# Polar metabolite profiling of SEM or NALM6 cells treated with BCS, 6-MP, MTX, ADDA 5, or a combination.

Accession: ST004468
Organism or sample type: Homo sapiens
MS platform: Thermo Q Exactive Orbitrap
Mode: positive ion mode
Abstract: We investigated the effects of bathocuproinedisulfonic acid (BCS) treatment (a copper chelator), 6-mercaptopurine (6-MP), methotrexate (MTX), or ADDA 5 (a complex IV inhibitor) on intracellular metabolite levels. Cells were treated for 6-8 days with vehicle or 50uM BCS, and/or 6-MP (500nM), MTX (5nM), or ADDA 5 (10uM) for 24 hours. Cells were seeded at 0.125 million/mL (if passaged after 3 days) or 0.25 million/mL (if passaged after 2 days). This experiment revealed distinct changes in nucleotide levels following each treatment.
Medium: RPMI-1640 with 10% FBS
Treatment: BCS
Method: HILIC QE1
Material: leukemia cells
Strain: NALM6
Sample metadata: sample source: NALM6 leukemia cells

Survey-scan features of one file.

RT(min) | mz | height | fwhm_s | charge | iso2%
1.99 | 764.522 | 4.0e5 | 11 | - | -
1.99 | 882.599 | 3.6e5 | 14 | - | -
1.99 | 425.010 | 2.9e5 | 6 | - | -
1.99 | 892.976 | 2.7e5 | 6 | - | -
1.99 | 478.964 | 2.3e5 | 6 | - | -
1.99 | 603.534 | 2.1e5 | 14 | - | -
1.99 | 676.301 | 1.8e5 | 8 | - | -
1.99 | 824.614 | 1.8e5 | 6 | - | -
2.01 | 740.521 | 8.4e5 | 21 | 1 | -
2.01 | 794.567 | 8.0e5 | 21 | 1 | -
2.01 | 392.254 | 7.1e5 | 11 | 1 | -
2.01 | 81.394 | 7.1e5 | 16 | - | -
2.01 | 818.602 | 6.9e5 | 11 | 1 | -
2.01 | 84.619 | 6.4e5 | 13 | - | -
2.01 | 209.117 | 6.4e5 | 10 | - | -
2.01 | 466.175 | 6.3e5 | 10 | - | -
2.01 | 87.398 | 6.2e5 | 13 | - | -
2.01 | 692.557 | 6.2e5 | 10 | - | -
2.01 | 86.951 | 6.2e5 | 18 | - | -
2.01 | 804.552 | 6.2e5 | 8 | 1 | -
2.01 | 780.588 | 5.8e5 | 11 | 1 | -
2.01 | 704.520 | 5.8e5 | 11 | 1 | -
2.01 | 237.112 | 5.8e5 | 10 | - | -
2.01 | 754.536 | 5.7e5 | 21 | 1 | -
2.01 | 690.540 | 5.5e5 | 10 | - | -
2.01 | 89.842 | 5.5e5 | 18 | - | -
2.01 | 255.122 | 5.4e5 | 10 | - | -
2.01 | 126.102 | 5.4e5 | 11 | - | -
2.01 | 90.066 | 5.4e5 | 19 | - | -
2.01 | 689.558 | 5.3e5 | 14 | - | -
2.01 | 860.613 | 5.3e5 | 13 | 1 | -
2.01 | 798.597 | 5.3e5 | 11 | 1 | -
2.01 | 342.190 | 5.1e5 | 10 | - | -
2.01 | 84.285 | 4.8e5 | 10 | - | -
2.01 | 742.572 | 4.8e5 | 19 | 1 | -
2.01 | 811.666 | 4.7e5 | 19 | - | -
2.01 | 81.393 | 4.5e5 | 16 | - | -
2.01 | 86.950 | 4.5e5 | 13 | - | -
2.01 | 778.572 | 4.5e5 | 22 | 1 | -
2.01 | 352.320 | 4.4e5 | 32 | - | -
2.01 | 78.174 | 4.4e5 | 14 | - | -
2.01 | 742.536 | 4.3e5 | 19 | 1 | -
2.01 | 716.521 | 4.3e5 | 14 | - | -
2.01 | 822.634 | 4.3e5 | 21 | 1 | -
2.01 | 862.627 | 4.2e5 | 16 | - | -
2.01 | 530.287 | 4.2e5 | 14 | - | -
2.01 | 453.368 | 4.1e5 | 13 | - | -
2.01 | 818.637 | 4.0e5 | 29 | - | -
2.01 | 800.614 | 4.0e5 | 13 | 1 | -
2.01 | 764.557 | 4.0e5 | 14 | - | -
2.01 | 295.190 | 3.9e5 | 10 | - | -
2.01 | 822.598 | 3.9e5 | 11 | - | -
2.01 | 87.511 | 3.9e5 | 18 | - | -
2.01 | 89.840 | 3.8e5 | 14 | - | -
2.01 | 680.521 | 3.8e5 | 13 | - | -
2.01 | 284.069 | 3.8e5 | 8 | - | -
2.01 | 112.087 | 3.7e5 | 24 | - | -
2.01 | 312.100 | 3.5e5 | 10 | - | -
2.01 | 406.999 | 3.4e5 | 8 | - | -
2.01 | 84.283 | 3.3e5 | 18 | - | -
2.01 | 90.064 | 3.3e5 | 18 | - | -
2.01 | 466.091 | 3.2e5 | 8 | - | -
2.01 | 549.977 | 3.2e5 | 8 | - | -
2.01 | 650.437 | 3.1e5 | 13 | - | -
2.01 | 81.506 | 3.1e5 | 14 | - | -
2.01 | 81.618 | 3.1e5 | 13 | - | -
2.01 | 78.173 | 3.0e5 | 13 | - | -
2.01 | 87.063 | 3.0e5 | 10 | - | -
2.01 | 221.117 | 3.0e5 | 10 | - | -
2.01 | 878.568 | 3.0e5 | 11 | - | -
2.01 | 501.114 | 2.9e5 | 8 | - | -
2.01 | 378.968 | 2.9e5 | 10 | - | -
2.01 | 785.649 | 2.8e5 | 11 | - | -
2.01 | 87.623 | 2.8e5 | 18 | - | -
2.01 | 87.509 | 2.7e5 | 18 | - | -
2.01 | 740.556 | 2.6e5 | 21 | - | -
2.01 | 87.062 | 2.6e5 | 10 | - | -
2.01 | 87.175 | 2.6e5 | 11 | - | -
2.01 | 89.954 | 2.5e5 | 14 | - | -
2.01 | 536.503 | 2.5e5 | 8 | - | -
2.01 | 90.177 | 2.4e5 | 13 | - | -
2.01 | 85.174 | 2.3e5 | 8 | - | -
2.01 | 85.394 | 2.2e5 | 14 | - | -
2.01 | 85.398 | 2.0e5 | 8 | - | -
2.01 | 91.724 | 2.0e5 | 13 | - | -
2.01 | 89.952 | 1.9e5 | 10 | - | -
2.01 | 826.593 | 1.8e5 | 8 | - | -
2.01 | 90.176 | 1.8e5 | 10 | - | -
2.01 | 144.076 | 1.6e5 | 16 | - | -
2.01 | 88.289 | 1.6e5 | 8 | - | -
2.01 | 165.113 | 1.4e5 | 14 | - | -
2.04 | 675.542 | 7.1e5 | 14 | - | -
2.04 | 293.174 | 5.6e5 | 8 | - | -
2.04 | 538.519 | 4.4e5 | 24 | - | -
2.04 | 299.161 | 4.2e5 | 6 | - | -
2.04 | 465.343 | 4.1e5 | 11 | - | -
2.04 | 776.578 | 3.2e5 | 14 | - | -
2.04 | 473.083 | 3.1e5 | 10 | - | -
2.04 | 336.325 | 3.0e5 | 27 | - | -
2.04 | 738.541 | 2.9e5 | 14 | - | -
2.04 | 774.563 | 2.9e5 | 11 | - | -
2.04 | 409.280 | 2.8e5 | 8 | - | -
2.04 | 731.604 | 2.7e5 | 13 | - | -
2.04 | 112.075 | 2.4e5 | 34 | - | -
2.04 | 816.586 | 1.7e5 | 10 | - | -
2.04 | 728.555 | 1.5e5 | 8 | - | -
2.06 | 124.050 | 6.0e5 | 24 | - | -
2.06 | 269.211 | 3.9e5 | 13 | - | -
2.06 | 102.091 | 2.0e5 | 29 | - | -
2.09 | 329.005 | 8.0e5 | 11 | - | -
2.09 | 327.007 | 7.9e5 | 11 | - | -
2.09 | 532.084 | 6.5e5 | 11 | - | -
2.09 | 255.158 | 4.5e5 | 10 | - | -
2.09 | 572.334 | 4.4e5 | 11 | - | -
2.09 | 254.211 | 4.1e5 | 10 | - | -
2.09 | 272.221 | 3.7e5 | 13 | - | -
2.09 | 429.085 | 3.7e5 | 13 | - | -
2.09 | 256.850 | 3.4e5 | 11 | - | -
2.09 | 312.325 | 3.1e5 | 13 | - | -
2.09 | 354.336 | 3.1e5 | 19 | - | -
2.09 | 528.308 | 3.0e5 | 10 | - | -
2.09 | 241.179 | 2.9e5 | 10 | - | -
2.09 | 331.001 | 2.6e5 | 8 | - | -
2.09 | 374.362 | 2.5e5 | 13 | - | -
2.09 | 267.195 | 2.3e5 | 8 | - | -
2.12 | 330.054 | 7.8e5 | 14 | - | -
2.12 | 118.065 | 6.5e5 | 16 | - | -
2.12 | 114.037 | 5.7e5 | 10 | - | -
2.12 | 332.069 | 5.4e5 | 10 | - | -
2.12 | 373.061 | 5.2e5 | 8 | - | -
2.12 | 401.108 | 4.7e5 | 10 | - | -
2.12 | 378.987 | 4.5e5 | 10 | - | -
2.12 | 277.200 | 3.6e5 | 11 | - | -
2.12 | 368.263 | 3.5e5 | 8 | - | -
2.12 | 294.227 | 3.1e5 | 11 | - | -
2.12 | 387.193 | 2.9e5 | 8 | - | -
2.12 | 291.252 | 2.8e5 | 6 | - | -
2.12 | 251.200 | 2.6e5 | 6 | - | -
2.12 | 277.237 | 2.6e5 | 6 | - | -
2.12 | 237.185 | 2.3e5 | 8 | - | -
2.14 | 266.172 | 8.0e5 | 8 | - | -
2.14 | 485.358 | 7.8e5 | 10 | - | -
2.14 | 250.062 | 6.0e5 | 10 | - | -
2.14 | 269.138 | 5.9e5 | 8 | - | -
2.14 | 293.195 | 5.7e5 | 8 | - | -
2.14 | 208.169 | 4.8e5 | 11 | - | -
2.14 | 356.013 | 4.7e5 | 11 | - | -
2.14 | 546.355 | 4.3e5 | 13 | - | -
2.14 | 195.138 | 4.3e5 | 14 | - | -
2.14 | 181.158 | 4.3e5 | 8 | - | -
2.14 | 384.295 | 3.8e5 | 10 | - | -
2.14 | 279.180 | 3.7e5 | 8 | - | -
2.14 | 227.164 | 3.7e5 | 8 | - | -
2.14 | 568.339 | 3.7e5 | 8 | - | -
2.14 | 517.121 | 3.6e5 | 10 | - | -
2.14 | 203.062 | 3.3e5 | 22 | - | -
2.14 | 326.253 | 3.1e5 | 8 | - | -
2.14 | 294.115 | 3.1e5 | 22 | - | -
2.14 | 258.206 | 2.6e5 | 10 | - | -
2.14 | 512.123 | 2.5e5 | 11 | - | -
2.14 | 240.195 | 2.3e5 | 8 | - | -
2.14 | 307.110 | 2.1e5 | 6 | - | -
2.14 | 253.179 | 1.9e5 | 10 | - | -
2.17 | 378.075 | 7.9e5 | 13 | - | -
2.17 | 85.076 | 7.8e5 | 8 | - | -
2.17 | 101.071 | 7.6e5 | 43 | - | -
2.17 | 312.114 | 6.8e5 | 71 | - | -
2.17 | 318.054 | 6.4e5 | 11 | - | -
2.17 | 209.153 | 6.4e5 | 13 | - | -
2.17 | 494.323 | 5.8e5 | 13 | - | -
2.17 | 163.148 | 5.1e5 | 10 | - | -
2.17 | 297.134 | 4.0e5 | 71 | - | -
2.17 | 121.101 | 3.6e5 | 11 | - | -
2.17 | 193.158 | 3.6e5 | 21 | - | -
2.17 | 435.042 | 3.3e5 | 8 | - | -
2.17 | 181.122 | 2.8e5 | 8 | - | -
2.17 | 300.216 | 2.7e5 | 11 | - | -
2.17 | 310.222 | 2.7e5 | 8 | - | -
2.17 | 223.169 | 2.6e5 | 8 | - | -
2.17 | 225.148 | 2.6e5 | 10 | - | -
2.17 | 276.195 | 2.5e5 | 24 | - | -
2.17 | 235.153 | 2.3e5 | 6 | - | -
2.17 | 213.148 | 2.3e5 | 10 | - | -
2.17 | 401.341 | 2.3e5 | 10 | - | -
2.17 | 147.080 | 1.8e5 | 10 | - | -
2.17 | 267.159 | 1.8e5 | 6 | - | -
2.20 | 82.052 | 8.4e5 | 11 | - | -
2.20 | 295.211 | 6.8e5 | 13 | - | -
2.20 | 76.039 | 4.8e5 | 22 | - | -
2.20 | 167.106 | 3.8e5 | 8 | - | -
2.20 | 184.169 | 3.3e5 | 10 | - | -
2.20 | 137.096 | 2.2e5 | 14 | - | -
2.20 | 193.122 | 1.8e5 | 11 | - | -
2.22 | 320.069 | 6.9e5 | 11 | - | -
2.22 | 192.138 | 6.0e5 | 11 | - | -
2.22 | 217.106 | 4.0e5 | 6 | - | -
2.22 | 122.071 | 3.9e5 | 30 | - | -
2.25 | 529.047 | 6.9e5 | 8 | - | -
2.25 | 236.047 | 6.5e5 | 6 | - | -
2.25 | 214.180 | 6.2e5 | 13 | - | -
2.25 | 88.076 | 5.9e5 | 105 | - | -
2.25 | 258.169 | 5.5e5 | 11 | - | -
2.25 | 420.331 | 5.2e5 | 45 | - | -
2.25 | 520.332 | 5.2e5 | 8 | - | -
2.25 | 515.068 | 4.9e5 | 8 | - | -
2.25 | 240.159 | 4.5e5 | 6 | - | -
2.25 | 247.088 | 4.4e5 | 73 | - | -
2.25 | 364.059 | 4.3e5 | 8 | - | -
2.25 | 328.109 | 4.3e5 | 73 | - | -
2.25 | 287.232 | 3.6e5 | 6 | - | -
2.25 | 260.185 | 3.5e5 | 11 | - | -
2.25 | 362.758 | 3.3e5 | 13 | - | -
2.25 | 403.070 | 3.1e5 | 8 | - | -
2.25 | 536.096 | 3.0e5 | 6 | - | -
2.25 | 445.177 | 2.8e5 | 37 | - | -
2.25 | 200.164 | 2.8e5 | 18 | - | -
2.25 | 172.133 | 2.8e5 | 67 | - | -
2.25 | 211.169 | 2.7e5 | 16 | - | -
2.25 | 356.167 | 2.6e5 | 10 | - | -
2.25 | 555.044 | 2.5e5 | 8 | - | -
2.25 | 400.243 | 2.3e5 | 6 | - | -
2.25 | 350.157 | 2.0e5 | 18 | - | -
2.25 | 183.101 | 2.0e5 | 14 | - | -
2.28 | 435.150 | 7.2e5 | 21 | - | -
2.28 | 506.085 | 6.8e5 | 6 | - | -
2.28 | 219.056 | 6.6e5 | 6 | - | -
2.28 | 327.201 | 6.5e5 | 5 | - | -
2.28 | 310.110 | 6.5e5 | 14 | - | -
2.28 | 353.116 | 5.1e5 | 8 | - | -
2.28 | 586.123 | 5.1e5 | 5 | - | -
2.28 | 358.064 | 4.7e5 | 6 | - | -
2.28 | 222.123 | 3.8e5 | 6 | - | -
2.28 | 307.092 | 3.6e5 | 5 | - | -
2.28 | 367.005 | 3.4e5 | 5 | - | -
2.28 | 294.108 | 3.2e5 | 5 | - | -
2.28 | 352.132 | 3.2e5 | 13 | - | -
2.28 | 421.135 | 3.2e5 | 19 | - | -
2.28 | 239.138 | 2.9e5 | 30 | - | -
2.30 | 193.143 | 5.7e5 | 6 | - | -
2.30 | 124.125 | 3.6e5 | 18 | - | -
2.30 | 543.067 | 2.4e5 | 18 | - | -
2.33 | 298.103 | 6.4e5 | 16 | - | -
2.33 | 163.097 | 5.0e5 | 10 | - | -
2.33 | 280.092 | 4.8e5 | 18 | - | -
2.33 | 493.119 | 4.7e5 | 13 | - | -
2.36 | 72.068 | 8.0e5 | 10 | - | -
2.36 | 179.092 | 7.8e5 | 11 | - | -
2.36 | 257.076 | 7.5e5 | 13 | - | -
2.36 | 111.066 | 6.7e5 | 10 | - | -
2.36 | 112.050 | 6.5e5 | 11 | - | -
2.36 | 150.078 | 3.9e5 | 18 | - | -
2.36 | 296.087 | 3.8e5 | 18 | - | -
2.36 | 196.119 | 3.4e5 | 8 | - | -
2.36 | 178.108 | 2.8e5 | 10 | - | -
2.36 | 135.080 | 1.7e5 | 27 | - | -
2.38 | 311.048 | 8.4e5 | 16 | - | -
2.38 | 255.061 | 5.8e5 | 16 | - | -
2.38 | 295.053 | 4.2e5 | 8 | - | -
2.38 | 288.082 | 3.0e5 | 14 | - | -
2.38 | 328.077 | 3.0e5 | 13 | - | -
2.38 | 369.351 | 2.9e5 | 35 | - | -
2.38 | 180.102 | 2.6e5 | 16 | - | -
2.38 | 314.098 | 2.3e5 | 14 | - | -
2.38 | 134.079 | 2.1e5 | 10 | - | -
2.38 | 278.077 | 1.5e5 | 10 | - | -
2.38 | 196.084 | 1.4e5 | 8 | - | -
2.38 | 228.232 | 1.4e5 | 18 | - | -
2.41 | 147.055 | 4.2e5 | 18 | - | -
2.41 | 232.108 | 3.4e5 | 16 | - | -
2.41 | 315.010 | 2.9e5 | 10 | - | -
2.41 | 363.058 | 2.0e5 | 6 | - | -
2.41 | 267.083 | 1.6e5 | 14 | - | -
2.41 | 167.106 | 1.4e5 | 16 | - | -
2.41 | 579.030 | 1.3e5 | 13 | - | -
2.44 | 240.063 | 6.7e5 | 18 | - | -
2.44 | 331.139 | 3.0e5 | 18 | - | -
2.44 | 277.043 | 2.3e5 | 10 | - | -
2.44 | 299.003 | 2.3e5 | 18 | - | -
2.44 | 312.082 | 2.0e5 | 11 | - | -
2.44 | 181.035 | 1.3e5 | 8 | - | -
2.47 | 239.078 | 6.2e5 | 14 | - | -
2.47 | 211.045 | 6.0e5 | 18 | - | -
2.47 | 239.049 | 3.3e5 | 16 | - | -
2.47 | 179.063 | 1.5e5 | 19 | - | -
2.47 | 284.206 | 1.4e5 | 11 | - | -
2.49 | 554.107 | 7.5e5 | 22 | 1 | -
2.49 | 774.598 | 6.8e5 | 13 | - | -
2.49 | 171.112 | 6.3e5 | 66 | - | -
2.49 | 278.113 | 6.0e5 | 14 | - | -
2.49 | 450.096 | 5.7e5 | 13 | - | -
2.49 | 404.031 | 5.7e5 | 13 | - | -
2.49 | 830.568 | 5.6e5 | 11 | - | -
2.49 | 833.586 | 5.5e5 | 10 | - | -
2.49 | 322.103 | 5.1e5 | 11 | - | -
2.49 | 404.075 | 5.1e5 | 13 | - | -
2.49 | 261.086 | 4.9e5 | 14 | - | -
2.49 | 478.091 | 4.9e5 | 21 | - | -
2.49 | 310.110 | 4.8e5 | 22 | - | -
2.49 | 220.071 | 4.6e5 | 11 | - | -
2.49 | 309.107 | 4.5e5 | 11 | - | -
2.49 | 745.592 | 4.4e5 | 11 | - | -
2.49 | 663.452 | 4.3e5 | 11 | - | -
2.49 | 212.149 | 4.2e5 | 14 | - | -
2.49 | 264.097 | 4.2e5 | 13 | - | -
2.49 | 814.628 | 4.1e5 | 10 | - | -
2.49 | 174.149 | 3.9e5 | 16 | - | -
2.49 | 240.152 | 3.8e5 | 13 | - | -
2.49 | 233.092 | 3.6e5 | 24 | - | -
2.49 | 208.015 | 3.4e5 | 10 | - | -
2.49 | 680.479 | 3.2e5 | 11 | - | -
2.49 | 792.552 | 2.8e5 | 32 | - | -
2.49 | 355.172 | 2.7e5 | 14 | - | -
2.49 | 164.082 | 2.5e5 | 18 | - | -
2.49 | 235.107 | 2.5e5 | 13 | - | -
2.49 | 363.079 | 2.5e5 | 11 | - | -
2.49 | 288.289 | 2.4e5 | 22 | - | -
2.49 | 261.048 | 2.4e5 | 13 | - | -
2.49 | 535.021 | 2.3e5 | 11 | - | -
2.49 | 177.112 | 2.3e5 | 16 | - | -
2.49 | 394.070 | 2.3e5 | 21 | - | -
2.49 | 470.048 | 2.2e5 | 14 | - | -
2.49 | 136.075 | 2.1e5 | 10 | - | -
2.49 | 231.123 | 2.0e5 | 11 | - | -
2.49 | 81.394 | 2.0e5 | 10 | - | -
2.49 | 395.054 | 1.9e5 | 16 | - | -
2.49 | 142.122 | 1.9e5 | 18 | - | -
2.49 | 221.055 | 1.7e5 | 14 | - | -
2.49 | 255.097 | 1.7e5 | 8 | - | -
2.49 | 152.034 | 1.7e5 | 21 | - | -
2.49 | 137.059 | 1.6e5 | 6 | - | -
2.49 | 260.064 | 1.5e5 | 6 | - | -
2.49 | 148.087 | 1.3e5 | 13 | - | -
2.52 | 269.112 | 7.3e5 | 18 | 1 | -
2.52 | 295.092 | 6.5e5 | 22 | - | -
2.52 | 178.097 | 6.3e5 | 16 | - | -
2.52 | 366.066 | 3.6e5 | 8 | - | -
2.52 | 274.273 | 3.2e5 | 14 | - | -
2.52 | 213.058 | 1.7e5 | 18 | - | -
2.52 | 86.060 | 1.1e5 | 19 | - | -
2.55 | 176.081 | 4.3e5 | 14 | - | -
2.55 | 237.098 | 3.4e5 | 11 | - | -
2.55 | 152.070 | 2.4e5 | 32 | - | -
2.60 | 249.086 | 4.0e5 | 19 | - | -
2.60 | 217.108 | 2.5e5 | 14 | - | -
2.60 | 191.081 | 1.9e5 | 16 | - | -
2.63 | 138.078 | 5.8e5 | 11 | - | -
2.63 | 240.180 | 4.5e5 | 13 | - | -
2.63 | 333.155 | 3.9e5 | 19 | - | -
2.63 | 525.100 | 3.5e5 | 10 | - | -
2.63 | 214.107 | 3.2e5 | 13 | - | -
2.63 | 408.139 | 3.0e5 | 19 | - | -
2.63 | 222.087 | 2.9e5 | 43 | - | -
2.63 | 238.118 | 2.5e5 | 18 | - | -
2.63 | 226.082 | 2.3e5 | 19 | - | -
2.63 | 522.251 | 2.1e5 | 16 | - | -
2.63 | 349.150 | 1.9e5 | 13 | - | -
2.63 | 238.064 | 1.9e5 | 8 | - | -
2.63 | 484.253 | 1.9e5 | 21 | - | -
2.63 | 140.034 | 1.8e5 | 24 | - | -
2.65 | 124.079 | 7.3e5 | 8 | - | -
2.65 | 124.123 | 6.1e5 | 18 | - | -
2.65 | 124.096 | 5.2e5 | 10 | - | -
2.65 | 168.088 | 4.5e5 | 14 | - | -
2.65 | 167.070 | 3.6e5 | 13 | - | -
2.65 | 166.108 | 2.8e5 | 72 | - | -
2.65 | 181.097 | 2.7e5 | 19 | - | -
2.65 | 126.087 | 2.5e5 | 16 | - | -
2.68 | 721.506 | 7.4e5 | 11 | 1 | -
2.68 | 208.108 | 6.7e5 | 18 | - | -
2.68 | 340.144 | 6.3e5 | 8 | - | -
2.68 | 221.092 | 6.2e5 | 14 | - | -
2.68 | 135.055 | 4.8e5 | 14 | - | -
2.68 | 203.062 | 3.3e5 | 10 | - | -
2.68 | 289.129 | 3.3e5 | 14 | - | -
2.68 | 107.060 | 3.1e5 | 14 | - | -
2.68 | 352.059 | 2.9e5 | 19 | - | -
2.68 | 362.157 | 2.7e5 | 13 | - | -
2.68 | 162.055 | 2.6e5 | 14 | - | -
2.68 | 220.108 | 2.5e5 | 24 | - | -
2.68 | 211.107 | 2.5e5 | 34 | - | -
2.68 | 199.071 | 2.3e5 | 13 | - | -
2.68 | 147.091 | 1.8e5 | 34 | - | -
2.68 | 128.034 | 1.4e5 | 37 | - | -
2.71 | 111.091 | 8.4e5 | 8 | - | -
2.71 | 267.097 | 7.4e5 | 14 | - | -
2.71 | 168.123 | 7.1e5 | 14 | - | -
2.71 | 198.095 | 7.1e5 | 19 | - | -
2.71 | 206.092 | 6.8e5 | 24 | - | -
2.71 | 160.075 | 5.9e5 | 8 | - | -
2.71 | 167.087 | 5.8e5 | 18 | - | -
2.71 | 491.104 | 5.7e5 | 11 | - | -
2.71 | 138.055 | 5.5e5 | 11 | - | -
2.71 | 167.072 | 5.3e5 | 10 | - | -
2.71 | 85.076 | 5.2e5 | 21 | - | -
2.71 | 130.086 | 5.1e5 | 18 | - | -
2.71 | 87.091 | 5.0e5 | 6 | - | -
2.71 | 236.102 | 4.6e5 | 14 | - | -
2.71 | 444.379 | 4.5e5 | 11 | - | -
2.71 | 170.117 | 4.5e5 | 22 | - | -
2.71 | 127.086 | 4.5e5 | 8 | - | -
